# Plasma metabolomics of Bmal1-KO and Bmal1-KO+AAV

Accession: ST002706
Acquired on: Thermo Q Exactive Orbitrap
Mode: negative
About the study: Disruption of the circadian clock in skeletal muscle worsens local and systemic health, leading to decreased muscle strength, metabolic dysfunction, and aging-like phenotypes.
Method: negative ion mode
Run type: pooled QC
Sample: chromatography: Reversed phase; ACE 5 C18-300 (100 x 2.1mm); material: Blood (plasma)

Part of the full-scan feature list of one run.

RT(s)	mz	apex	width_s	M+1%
467	404.046	4.8e4	1	-
467	332.047	4.6e4	2	-
467	571.166	4.5e4	1	-
467	169.051	2.6e4	6	-
467	388.068	2.0e4	1	-
467	172.958	4.2e4	1	-
467	146.054	3.3e4	4	-
467	267.062	3.1e4	1	-
467	399.072	2.6e4	1	-
467	519.152	2.6e4	1	-
467	153.019	2.5e4	2	-
467	255.088	2.2e4	1	-
467	113.061	2.1e4	1	-
467	320.081	1.2e5	2	24
467	265.064	1.2e5	4	-
467	99.008	4.6e4	16	-
467	231.088	4.1e4	1	-
467	185.082	4.1e4	1	-
467	181.992	4.0e4	4	-
467	245.103	3.9e4	1	-
467	105.019	3.1e4	1	-
467	175.097	2.4e4	2	-
467	129.019	7.7e4	4	-
467	263.054	5.7e4	3	-
467	680.255	5.2e4	2	-
467	732.267	5.2e4	1	41
467	221.084	4.8e4	3	-
467	691.285	4.6e4	3	-
467	229.070	4.6e4	5	-
467	254.086	4.3e4	1	-
467	147.029	4.2e4	2	-
467	189.113	3.7e4	2	-
467	73.014	2.0e4	1	-
468	143.035	1.3e5	4	-
468	481.185	8.3e4	3	-
468	666.290	8.0e4	3	-
468	209.113	7.1e4	1	-
468	554.138	6.5e4	3	36
468	115.003	6.3e4	4	-
468	326.060	3.6e4	1	-
